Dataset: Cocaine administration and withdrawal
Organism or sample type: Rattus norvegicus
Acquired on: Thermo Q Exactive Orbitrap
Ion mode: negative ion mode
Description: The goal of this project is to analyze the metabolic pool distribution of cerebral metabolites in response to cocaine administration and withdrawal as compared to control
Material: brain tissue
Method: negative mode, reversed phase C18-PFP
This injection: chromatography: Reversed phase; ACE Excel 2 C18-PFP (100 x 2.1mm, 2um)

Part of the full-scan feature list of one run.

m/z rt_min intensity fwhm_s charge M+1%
901.1 5.19 1.5e4 3 - -
163.1 5.19 1.0e4 2 - -
800.3 5.19 9.4e3 3 - -
671.5 5.19 9.4e3 6 - -
799.4 5.19 8.0e3 4 - -
351.1 5.19 7.8e3 4 - -
923.4 5.19 7.5e3 5 - -
590.5 5.19 6.6e3 2 - -
433.3 5.20 3.2e4 2 1 28
235.2 5.20 2.5e4 3 - -
883.3 5.20 2.3e4 5 1 61
958.4 5.20 1.6e4 2 - -
965.4 5.20 1.1e4 4 - -
890.0 5.20 8.5e3 4 - -
379.0 5.20 7.2e3 5 - -
875.2 5.20 3.9e4 2 - -
410.4 5.20 2.9e4 2 1 39
814.4 5.20 2.3e4 2 - -
965.0 5.20 2.1e4 3 1 58
185.1 5.20 1.5e4 5 - -
363.2 5.20 1.3e4 6 - -
388.2 5.20 1.1e4 3 - -
770.9 5.20 1.1e4 2 - -
543.2 5.20 9.9e3 2 - -
980.8 5.20 9.5e3 3 - -
282.3 5.20 9.4e3 4 - -
919.3 5.20 8.6e3 2 - -
339.3 5.21 3.8e4 7 - -
347.2 5.21 2.7e4 4 - -
966.8 5.21 2.5e4 3 - -
637.3 5.21 1.9e4 3 - -
453.2 5.21 1.3e4 2 - -
896.4 5.21 1.0e4 4 - -
362.3 5.21 1.0e4 3 - -
981.4 5.21 1.0e4 3 - -
129.1 5.21 8.8e3 5 - -
173.1 5.21 6.9e3 2 - -
646.6 5.21 6.4e3 2 - -
357.2 5.21 5.1e4 2 - -
243.3 5.21 4.5e4 2 - -
565.3 5.21 3.2e4 3 1 47
309.3 5.21 2.9e4 6 - -
371.2 5.21 2.7e4 2 - -
536.6 5.21 2.6e4 3 1 34
91.0 5.21 2.2e4 3 - -
415.2 5.21 2.0e4 6 - -
314.7 5.21 1.9e4 4 - -
195.2 5.21 1.8e4 2 - -
490.4 5.21 1.5e4 3 - -
764.7 5.21 1.0e4 5 - -
823.6 5.21 8.9e3 3 - -
583.7 5.21 8.9e3 3 - -
179.2 5.21 6.6e3 4 - -
995.5 5.21 6.4e3 3 - -
541.3 5.22 5.0e4 2 - -
306.3 5.22 4.3e4 1 - -
365.3 5.22 3.9e4 3 1 32
403.2 5.22 2.7e4 3 - -
401.1 5.22 2.3e4 4 - -
315.3 5.22 1.9e4 3 - -
729.2 5.22 1.7e4 2 1 53
177.3 5.22 1.5e4 2 - -
337.5 5.22 1.5e4 3 - -
728.3 5.22 1.3e4 3 - -
486.5 5.22 9.6e3 2 - -
197.2 5.22 8.6e3 3 - -
443.3 5.22 6.8e3 3 - -
521.2 5.23 4.4e4 3 - -
580.7 5.23 4.3e4 3 - -
270.4 5.23 3.9e4 3 - -
307.2 5.23 3.9e4 2 - -
653.2 5.23 2.7e4 2 - -
414.3 5.23 2.7e4 2 - -
735.4 5.23 2.5e4 3 - -
680.4 5.23 2.5e4 3 - -
361.3 5.23 2.5e4 2 - -
718.6 5.23 2.4e4 3 - -
511.2 5.23 2.4e4 3 - -
342.9 5.23 1.9e4 2 - -
113.0 5.23 1.9e4 4 - -
408.2 5.23 1.9e4 3 - -
364.1 5.23 1.6e4 5 - -
897.0 5.23 1.6e4 3 - -
945.2 5.23 1.5e4 4 - -
759.3 5.23 1.4e4 7 - -
678.4 5.23 1.4e4 3 - -
672.5 5.23 1.3e4 3 - -
559.5 5.23 1.2e4 1 - -
101.0 5.23 1.2e4 4 - -
151.1 5.23 1.2e4 4 - -
424.3 5.23 1.1e4 5 - -
145.1 5.23 8.4e3 5 - -
180.2 5.23 6.6e3 4 - -
716.5 5.24 6.0e4 4 - -
440.8 5.24 5.4e4 2 - -
516.2 5.24 4.4e4 4 - -
512.2 5.24 4.3e4 3 - -
671.1 5.24 3.0e4 3 - -
885.6 5.24 2.5e4 3 - -
694.8 5.24 2.4e4 2 - -
719.6 5.24 2.4e4 2 - -
651.4 5.24 2.0e4 5 - -
423.2 5.24 2.0e4 3 - -
902.8 5.24 1.7e4 4 - -
615.5 5.24 1.5e4 3 - -
480.5 5.24 1.5e4 3 - -
589.3 5.24 1.5e4 2 - -
328.4 5.24 1.2e4 3 - -
155.1 5.24 1.2e4 3 - -
231.2 5.24 1.2e4 3 - -
454.1 5.24 1.1e4 2 - -
626.5 5.24 9.1e3 3 - -
621.5 5.24 6.0e4 3 - -
435.4 5.24 5.0e4 3 - -
877.0 5.24 4.8e4 4 - -
645.9 5.24 3.9e4 2 - -
584.4 5.24 3.6e4 3 - -
425.0 5.24 3.3e4 5 - -
485.5 5.24 3.0e4 2 - -
656.4 5.24 2.9e4 3 - -
604.4 5.24 2.8e4 2 - -
914.4 5.24 2.8e4 3 - -
497.2 5.24 2.7e4 3 - -
406.1 5.24 2.7e4 3 - -
573.2 5.24 2.4e4 2 - -
230.3 5.24 2.2e4 2 - -
933.4 5.24 2.1e4 2 - -
596.9 5.24 2.1e4 3 - -
492.3 5.24 2.0e4 3 - -
358.1 5.24 1.9e4 3 - -
762.5 5.24 1.8e4 3 - -
93.0 5.24 1.7e4 3 - -
986.9 5.24 1.7e4 4 - -
864.6 5.24 1.7e4 5 - -
737.3 5.24 1.7e4 4 - -
404.2 5.24 1.6e4 2 - -
940.5 5.24 1.5e4 4 - -
787.9 5.24 7.6e3 2 - -
385.1 5.25 6.0e4 3 1 27
317.3 5.25 5.2e4 2 - -
279.3 5.25 4.9e4 3 - -
635.5 5.25 2.5e4 4 - -
352.5 5.25 2.1e4 2 - -
335.3 5.25 2.1e4 3 1 24
628.5 5.25 1.9e4 4 - -
120.9 5.25 1.6e4 4 - -
871.4 5.25 9.5e3 3 - -
446.5 5.26 4.0e4 4 - -
488.2 5.26 3.6e4 3 - -
659.1 5.26 3.1e4 1 - -
687.3 5.26 2.9e4 3 - -
889.0 5.26 2.7e4 4 - -
394.3 5.26 2.0e4 4 - -
395.2 5.26 1.9e4 3 - -
375.1 5.26 1.8e4 3 - -
405.3 5.26 1.3e4 4 - -
376.1 5.26 1.0e4 3 - -
234.2 5.26 4.5e4 1 - -
373.0 5.26 4.4e4 2 - -
359.3 5.26 4.2e4 3 - -
322.0 5.26 2.8e4 2 - -
952.4 5.26 2.7e4 1 - -
843.3 5.26 1.7e4 4 - -
644.8 5.26 1.5e4 1 - -
767.3 5.26 6.4e3 3 - -
398.3 5.27 5.2e4 5 - -
675.2 5.27 3.5e4 1 - -
657.1 5.27 2.9e4 4 - -
630.7 5.27 2.7e4 2 - -
564.5 5.27 2.7e4 2 - -
513.6 5.27 2.6e4 2 - -
810.1 5.27 2.1e4 1 - -
873.8 5.27 2.0e4 2 - -
184.1 5.27 1.9e4 2 - -
165.3 5.27 9.3e3 4 - -
607.1 5.28 6.3e4 2 1 44
515.0 5.28 4.3e4 2 - -
891.3 5.28 2.1e4 2 - -
720.7 5.28 1.9e4 1 - -
315.2 5.28 8.8e3 2 - -
906.0 5.28 5.7e4 2 - -
477.1 5.28 5.6e4 2 - -
951.8 5.28 5.2e4 5 - -
343.3 5.28 3.0e4 2 - -
459.3 5.28 2.9e4 4 - -
307.3 5.28 2.4e4 1 - -
161.0 5.28 9.6e3 2 - -
611.5 5.29 4.1e4 2 - -
706.5 5.30 5.1e4 3 - -
799.9 5.30 4.9e4 3 - -
717.6 5.30 3.8e4 2 - -
590.7 5.31 3.8e4 2 - -
885.5 5.33 3.8e4 3 - -
476.3 5.33 5.6e4 2 - -
311.4 5.37 4.9e4 5 - -
319.3 5.40 6.3e4 1 - -
876.1 5.42 6.0e4 3 - -
221.3 5.42 5.3e4 3 - -
365.0 5.43 5.4e4 5 - -
998.4 5.45 4.8e4 4 - -
918.3 5.46 5.1e4 2 - -
340.2 5.47 4.5e4 5 - -
379.1 5.48 3.6e4 5 - -
597.3 5.49 4.3e4 2 - -
995.4 5.49 4.1e4 4 - -
988.3 5.49 2.5e4 3 - -
555.3 5.49 2.3e4 1 - -
621.7 5.49 2.0e4 1 - -
512.3 5.49 5.5e4 4 - -
652.4 5.49 4.6e4 2 - -
261.1 5.49 4.5e4 2 - -
777.0 5.49 4.3e4 3 - -
224.4 5.49 2.5e4 1 - -
223.2 5.50 4.9e4 2 - -
684.4 5.50 4.5e4 2 - -
653.9 5.50 3.3e4 2 - -
91.1 5.50 3.1e4 2 - -
291.2 5.50 2.8e4 1 - -
790.6 5.50 2.3e4 3 - -
286.2 5.50 1.9e4 2 - -
855.1 5.50 1.2e4 2 - -
314.4 5.51 6.2e4 5 - -
257.4 5.51 4.2e4 2 - -
858.7 5.51 3.8e4 3 - -
427.9 5.51 3.4e4 2 - -
243.2 5.51 3.1e4 2 - -
893.4 5.51 2.8e4 4 - -
324.5 5.51 2.6e4 4 - -
848.1 5.51 1.2e4 2 - -
87.0 5.51 1.0e4 2 - -
387.2 5.51 1.0e4 3 - -
530.3 5.51 1.0e4 2 - -
694.7 5.51 8.4e3 2 - -
447.5 5.51 6.2e4 3 - -
753.5 5.51 5.8e4 1 - -
525.7 5.51 5.0e4 2 - -
627.4 5.51 4.9e4 2 - -
661.0 5.51 4.9e4 2 - -
863.5 5.51 4.3e4 1 - -
647.7 5.51 4.2e4 2 - -
381.2 5.51 3.9e4 3 - -
667.4 5.51 3.5e4 2 - -
221.2 5.51 3.3e4 2 - -
656.4 5.51 3.0e4 3 - -
323.3 5.51 2.9e4 2 - -
241.3 5.51 2.4e4 5 - -
700.0 5.51 2.2e4 3 - -
986.9 5.51 2.2e4 2 - -
487.3 5.51 2.2e4 2 - -
187.2 5.51 1.5e4 3 - -
343.5 5.51 1.3e4 3 - -
533.9 5.52 6.3e4 2 - -
927.1 5.52 5.9e4 4 - -
645.6 5.52 5.1e4 4 - -
515.9 5.52 4.8e4 2 - -
560.6 5.52 4.7e4 3 - -
473.2 5.52 3.9e4 1 - -
311.3 5.52 3.8e4 3 - -
710.5 5.52 3.3e4 2 - -
773.8 5.52 3.2e4 2 - -
949.2 5.52 3.2e4 2 - -
273.2 5.52 3.2e4 2 - -
890.8 5.52 2.5e4 2 - -
843.6 5.52 1.6e4 3 - -
570.8 5.52 1.1e4 2 - -
380.3 5.53 5.8e4 3 - -
403.4 5.53 5.6e4 3 - -
900.4 5.53 5.3e4 3 - -
924.5 5.53 4.2e4 1 - -
347.3 5.53 4.2e4 3 - -
859.4 5.53 3.9e4 2 - -
532.8 5.53 3.5e4 3 - -
563.6 5.53 2.9e4 2 - -
507.6 5.53 2.8e4 2 - -
880.0 5.53 2.8e4 4 - -
481.4 5.53 2.5e4 2 1 42
962.5 5.53 1.7e4 5 - -
410.5 5.53 1.1e4 1 - -
831.6 5.53 5.5e4 5 1 83
438.3 5.53 4.4e4 3 - -
353.4 5.53 4.3e4 3 - -
354.8 5.53 3.5e4 2 - -
715.5 5.53 2.4e4 2 - -
480.4 5.53 2.3e4 2 - -
517.5 5.53 2.3e4 3 - -
718.6 5.53 2.0e4 4 - -
688.5 5.53 1.9e4 4 - -
466.5 5.53 1.4e4 3 - -
930.3 5.53 1.2e4 2 - -
706.1 5.53 1.2e4 3 - -
947.1 5.53 1.0e4 3 - -
401.3 5.53 9.7e3 2 - -
340.4 5.54 6.1e4 4 - -
888.5 5.54 4.9e4 4 - -
436.1 5.54 4.0e4 2 - -
920.7 5.54 3.0e4 3 - -
582.1 5.54 2.6e4 5 - -
391.2 5.54 2.4e4 4 - -
265.2 5.54 2.3e4 3 - -
721.1 5.54 2.1e4 4 - -
932.3 5.54 1.8e4 4 - -
527.4 5.54 1.5e4 3 - -
101.1 5.54 8.6e3 3 - -
693.9 5.54 6.8e3 1 - -
85.2 5.54 6.2e3 3 - -
448.5 5.54 5.3e4 2 - -
372.2 5.54 4.2e4 1 1 40
524.3 5.54 3.6e4 2 - -
916.3 5.54 3.1e4 3 - -
642.0 5.54 2.9e4 2 - -
304.3 5.54 2.5e4 3 - -
649.6 5.54 2.5e4 3 - -
913.9 5.54 2.3e4 2 - -
392.0 5.54 2.3e4 4 - -
884.9 5.54 1.9e4 2 - -
457.3 5.54 1.6e4 2 - -
742.1 5.54 1.3e4 3 - -
143.2 5.54 1.1e4 5 - -
937.1 5.55 3.2e4 2 - -
398.4 5.55 3.1e4 3 - -
341.9 5.55 3.0e4 1 - -
905.7 5.55 2.1e4 3 - -
657.0 5.55 1.4e4 4 - -
741.0 5.55 1.3e4 1 - -
671.4 5.55 1.0e4 3 - -
890.2 5.56 5.7e4 2 - -
464.3 5.56 5.4e4 3 1 47
580.2 5.56 4.9e4 2 - -
674.4 5.56 4.8e4 5 1 28
938.2 5.56 3.6e4 3 1 68
467.2 5.56 2.3e4 2 - -
907.6 5.56 2.0e4 2 - -
439.4 5.56 1.7e4 4 - -
622.5 5.56 8.6e3 2 - -
660.5 5.56 5.5e4 3 - -
428.4 5.56 4.9e4 2 - -
632.5 5.56 3.3e4 5 - -
761.6 5.56 3.3e4 2 - -
618.1 5.56 2.9e4 3 - -
624.5 5.56 2.8e4 3 - -
922.2 5.56 2.5e4 6 - -
834.8 5.56 2.5e4 2 - -
764.6 5.56 2.5e4 2 - -
940.8 5.56 2.3e4 3 - -
904.0 5.56 2.2e4 3 - -
121.1 5.56 2.1e4 1 - -
508.6 5.56 2.1e4 2 - -
935.4 5.56 2.0e4 3 - -
680.0 5.56 1.6e4 3 - -
659.0 5.56 1.5e4 3 - -
165.0 5.56 1.4e4 1 - -
665.6 5.57 5.3e4 2 - -
661.7 5.57 5.3e4 2 - -
249.2 5.57 4.7e4 1 - -
523.2 5.57 4.4e4 2 - -
960.2 5.57 4.3e4 2 - -
908.8 5.57 3.2e4 1 - -
835.7 5.57 3.1e4 1 - -
526.3 5.57 2.8e4 1 - -
865.4 5.57 1.8e4 3 - -
431.1 5.57 1.7e4 4 - -
189.2 5.57 1.7e4 3 - -
173.1 5.57 1.4e4 2 - -
415.4 5.57 1.2e4 1 - -
416.4 5.57 5.6e4 1 - -
536.7 5.57 5.3e4 4 - -
351.3 5.57 4.6e4 3 - -
672.9 5.57 3.7e4 2 - -
271.1 5.57 2.1e4 1 - -
993.5 5.57 2.1e4 3 - -
409.3 5.57 2.0e4 2 - -
956.3 5.58 3.2e4 2 - -
605.8 5.58 2.9e4 5 - -
561.4 5.58 2.4e4 3 - -
199.2 5.58 1.9e4 2 - -
544.2 5.58 8.5e3 3 - -
395.8 5.59 5.1e4 4 - -
929.0 5.59 3.6e4 3 - -
436.3 5.59 3.0e4 4 - -
157.1 5.59 2.1e4 3 - -
666.5 5.59 1.5e4 7 - -
900.4 5.59 6.2e4 2 - -
763.5 5.59 6.1e4 4 - -
325.3 5.59 5.5e4 2 - -
213.3 5.59 3.7e4 6 - -
378.7 5.59 3.6e4 2 - -
89.0 5.59 2.1e4 4 - -
479.4 5.60 5.1e4 3 - -
480.4 5.60 3.3e4 3 - -
921.7 5.60 2.6e4 2 - -
576.4 5.61 3.4e4 3 - -
540.2 5.61 3.0e4 2 - -
958.7 5.61 2.9e4 2 - -
716.8 5.61 2.7e4 3 - -
201.2 5.61 1.8e4 4 - -
158.9 5.61 1.7e4 4 - -
891.5 5.61 1.3e4 12 - -
526.4 5.61 6.1e4 2 - -
925.4 5.61 5.9e4 2 - -
684.9 5.61 4.5e4 8 - -
